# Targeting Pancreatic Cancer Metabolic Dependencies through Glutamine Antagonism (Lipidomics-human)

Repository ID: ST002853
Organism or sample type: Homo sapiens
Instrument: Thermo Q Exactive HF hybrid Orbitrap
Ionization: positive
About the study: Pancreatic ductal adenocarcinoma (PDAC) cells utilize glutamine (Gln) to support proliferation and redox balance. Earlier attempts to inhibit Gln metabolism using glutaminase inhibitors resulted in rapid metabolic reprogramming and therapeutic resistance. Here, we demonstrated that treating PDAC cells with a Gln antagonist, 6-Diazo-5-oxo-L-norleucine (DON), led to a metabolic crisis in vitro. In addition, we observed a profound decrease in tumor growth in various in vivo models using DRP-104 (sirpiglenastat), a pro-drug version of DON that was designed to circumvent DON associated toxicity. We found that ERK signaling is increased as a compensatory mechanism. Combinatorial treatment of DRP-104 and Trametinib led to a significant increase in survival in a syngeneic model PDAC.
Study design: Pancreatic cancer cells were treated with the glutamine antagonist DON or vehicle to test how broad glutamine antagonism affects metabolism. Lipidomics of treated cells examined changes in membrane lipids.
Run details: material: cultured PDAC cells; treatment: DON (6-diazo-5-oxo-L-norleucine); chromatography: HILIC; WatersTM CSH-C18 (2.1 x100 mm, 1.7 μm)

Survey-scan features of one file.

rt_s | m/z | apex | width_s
923 | 250.0381 | 9.7e4 | 15
923 | 266.1150 | 3.6e4 | 32
926 | 121.4976 | 2.7e4 | 13
926 | 121.4534 | 2.5e4 | 10
936 | 121.4531 | 2.5e4 | 14
937 | 424.1012 | 8.8e4 | 14
939 | 143.0110 | 3.4e4 | 536
939 | 121.4517 | 2.5e4 | 7
944 | 97.9742 | 2.5e4 | 105
947 | 121.4996 | 2.5e4 | 10
953 | 98.0092 | 2.4e4 | 102
954 | 180.0446 | 9.9e4 | 404
954 | 212.0408 | 3.0e4 | 39
955 | 121.4545 | 2.5e4 | 11
959 | 90.0921 | 1.6e5 | 40
961 | 121.5001 | 2.6e4 | 17
961 | 121.4554 | 2.5e4 | 7
964 | 157.0287 | 4.4e4 | 264
965 | 405.0092 | 2.1e5 | 14
965 | 422.0354 | 5.4e4 | 15
965 | 212.1510 | 3.5e4 | 55
965 | 124.0413 | 2.7e4 | 43
965 | 97.0290 | 2.5e4 | 18
966 | 598.0674 | 1.0e5 | 15
966 | 603.0228 | 4.2e4 | 14
968 | 234.0772 | 8.9e4 | 86
968 | 175.1444 | 5.5e4 | 18
968 | 618.9876 | 2.9e4 | 17
970 | 121.5022 | 2.5e4 | 13
975 | 121.5008 | 2.5e4 | 22
976 | 125.0382 | 3.4e4 | 499
976 | 74.0721 | 3.2e4 | 94
978 | 125.1076 | 3.0e4 | 94
979 | 121.4557 | 2.6e4 | 8
990 | 121.4977 | 2.4e4 | 7
991 | 212.1518 | 3.1e4 | 14
993 | 218.9843 | 7.9e4 | 255
994 | 124.0414 | 2.5e4 | 17
995 | 73.0769 | 4.3e4 | 29
995 | 214.6472 | 3.2e4 | 19
1001 | 98.0094 | 2.4e4 | 37
1005 | 198.9058 | 2.4e4 | 197
1009 | 76.0765 | 3.2e4 | 29
1011 | 185.1287 | 1.8e5 | 22
1011 | 369.2494 | 1.0e5 | 24
1012 | 121.4964 | 2.6e4 | 17
1012 | 158.1542 | 2.4e4 | 387
1015 | 212.0405 | 3.1e4 | 21
1016 | 121.4530 | 2.6e4 | 28
1019 | 179.1287 | 1.1e5 | 24
1021 | 357.2491 | 8.6e4 | 24
1021 | 121.4971 | 2.6e4 | 35
1025 | 124.0415 | 2.6e4 | 53
1025 | 130.0865 | 2.4e4 | 21
1027 | 344.0587 | 1.8e5 | 14
1027 | 304.0662 | 8.9e4 | 14
1027 | 367.1343 | 8.2e4 | 12
1027 | 401.0497 | 5.9e4 | 15
1027 | 250.0511 | 3.5e4 | 24
1027 | 423.0315 | 3.5e4 | 17
1027 | 276.0713 | 3.3e4 | 14
1027 | 212.0389 | 3.3e4 | 28
1027 | 366.0403 | 3.3e4 | 15
1027 | 152.0920 | 2.7e4 | 64
1029 | 194.0451 | 3.0e4 | 14
1030 | 243.1579 | 7.3e4 | 21
1030 | 121.4984 | 2.6e4 | 8
1045 | 121.4534 | 2.6e4 | 18
1048 | 217.9504 | 5.1e4 | 245
1051 | 121.4983 | 2.4e4 | 21
1052 | 298.1871 | 3.3e4 | 29
1052 | 204.2205 | 2.5e4 | 291
1057 | 121.4981 | 2.4e4 | 17
1065 | 115.0870 | 6.4e4 | 26
1065 | 121.4530 | 2.4e4 | 42
1066 | 70.0660 | 3.4e4 | 32
1066 | 121.4967 | 2.5e4 | 19
1073 | 83.0863 | 5.4e4 | 44
1073 | 121.4518 | 2.4e4 | 11
1077 | 98.9952 | 3.9e4 | 646
1077 | 101.9848 | 3.7e4 | 667
1079 | 121.4969 | 2.5e4 | 19
1086 | 212.1500 | 3.1e4 | 42
1088 | 121.4543 | 2.6e4 | 11
1090 | 204.9011 | 6.5e4 | 203
1090 | 155.9820 | 2.6e4 | 500
1090 | 124.0414 | 2.4e4 | 47
1091 | 337.8781 | 3.1e4 | 123
1093 | 97.9743 | 2.5e4 | 82
1094 | 212.9861 | 8.8e4 | 259
1095 | 144.1022 | 2.4e4 | 24
1097 | 121.4518 | 2.5e4 | 10
1099 | 161.1287 | 5.6e4 | 24
1104 | 123.5945 | 7.2e4 | 19
1104 | 211.9523 | 6.4e4 | 233
1104 | 141.0510 | 4.0e4 | 342
1105 | 98.0092 | 2.7e4 | 42
1106 | 121.4986 | 2.4e4 | 25
1113 | 236.9525 | 2.5e4 | 261
1119 | 304.9368 | 9.2e4 | 248
1120 | 245.9275 | 2.9e4 | 233
1120 | 121.4974 | 2.6e4 | 8
1120 | 121.4531 | 2.4e4 | 11
1133 | 212.1511 | 3.4e4 | 28
1138 | 124.0414 | 2.5e4 | 15
1145 | 121.4972 | 2.5e4 | 28
1147 | 121.4523 | 2.5e4 | 15
1155 | 212.1518 | 3.3e4 | 24
1155 | 250.0510 | 3.3e4 | 55
1158 | 212.0396 | 3.6e4 | 36
1158 | 121.4973 | 2.7e4 | 14
1158 | 97.9745 | 2.5e4 | 118
1158 | 203.1711 | 2.4e4 | 42
1159 | 257.9327 | 1.6e5 | 21
1159 | 121.4534 | 2.5e4 | 15
1161 | 226.0863 | 1.1e5 | 22
1161 | 225.0522 | 6.8e4 | 26
1163 | 267.1126 | 2.8e4 | 28
1165 | 191.1028 | 8.0e4 | 21
1165 | 147.0807 | 3.2e4 | 18
1165 | 199.1170 | 2.8e4 | 20
1165 | 88.0876 | 2.5e4 | 31
1166 | 169.0949 | 1.2e5 | 21
1166 | 129.1025 | 6.6e4 | 24
1166 | 191.0769 | 6.1e4 | 26
1166 | 234.1004 | 4.2e4 | 21
1166 | 177.1090 | 3.6e4 | 22
1166 | 262.8879 | 2.9e4 | 24
1166 | 266.0787 | 2.8e4 | 28
1166 | 121.4542 | 2.6e4 | 17
1168 | 154.1238 | 2.5e4 | 18
1172 | 121.4980 | 2.6e4 | 18
1173 | 212.1496 | 2.5e4 | 18
1179 | 121.4553 | 2.5e4 | 19
1181 | 121.4996 | 2.5e4 | 8
1184 | 252.1631 | 1.1e5 | 23
1184 | 128.0709 | 4.5e4 | 53
1188 | 337.8988 | 1.1e5 | 19
1190 | 121.4976 | 2.4e4 | 7
1203 | 121.4556 | 2.5e4 | 25
1213 | 175.1603 | 5.6e4 | 10
1213 | 175.0766 | 5.6e4 | 7
1213 | 185.1721 | 4.3e4 | 8
1213 | 121.4994 | 2.6e4 | 25
1215 | 121.4538 | 3.0e4 | 10
1216 | 185.0816 | 7.1e4 | 7
1217 | 99.0922 | 8.3e4 | 104
1219 | 121.4560 | 3.0e4 | 5
1219 | 121.4999 | 2.6e4 | 15
1219 | 77.7575 | 2.5e4 | 8
1219 | 199.0755 | 2.5e4 | 172
1220 | 175.1615 | 9.5e4 | 10
1220 | 212.1517 | 3.5e4 | 29
1220 | 121.4568 | 2.8e4 | 7
1220 | 98.0095 | 2.5e4 | 48
1222 | 185.1734 | 9.2e4 | 8
1222 | 138.1055 | 6.8e4 | 11
1222 | 207.1093 | 3.1e4 | 25
1222 | 197.0087 | 2.9e4 | 206
1222 | 121.4792 | 2.5e4 | 12
1223 | 175.0775 | 1.0e5 | 23
1223 | 158.0926 | 7.0e4 | 22
1223 | 116.0709 | 6.9e4 | 27
1224 | 130.0977 | 8.4e4 | 30
1224 | 182.0239 | 7.4e4 | 697
1224 | 103.9558 | 4.5e4 | 12
1224 | 219.1089 | 4.2e4 | 20
1224 | 197.1010 | 3.8e4 | 19
1224 | 122.0847 | 3.7e4 | 26
1224 | 212.0390 | 3.7e4 | 25
1224 | 121.5014 | 3.6e4 | 9
1226 | 184.1304 | 1.1e5 | 23
1226 | 167.1038 | 6.2e4 | 23
1226 | 229.1172 | 4.0e4 | 22
1226 | 70.0660 | 3.7e4 | 39
1226 | 212.1494 | 3.5e4 | 5
1226 | 121.4576 | 3.1e4 | 14
1226 | 77.7586 | 3.0e4 | 21
1226 | 77.7357 | 2.8e4 | 18
1227 | 176.1163 | 9.2e4 | 25
1227 | 138.1055 | 7.8e4 | 25
1227 | 264.1004 | 2.4e4 | 22
1228 | 185.0821 | 1.1e5 | 25
1230 | 121.5018 | 3.1e4 | 11
1231 | 185.1735 | 7.2e4 | 14
1231 | 212.0404 | 3.0e4 | 21
1234 | 121.4584 | 2.7e4 | 14
1234 | 75.0764 | 2.4e4 | 43
1235 | 85.0768 | 6.5e4 | 295
1237 | 112.0873 | 5.8e4 | 56
1242 | 127.0981 | 7.8e4 | 25
1242 | 120.0951 | 3.8e4 | 37
1248 | 136.1029 | 8.0e4 | 32
1250 | 127.0729 | 6.0e4 | 759
1252 | 382.3157 | 4.0e4 | 525
1260 | 121.5018 | 2.5e4 | 15
1270 | 121.4549 | 2.7e4 | 55
1278 | 121.4976 | 2.6e4 | 51
1279 | 121.4967 | 2.5e4 | 13
1282 | 121.4519 | 2.6e4 | 22
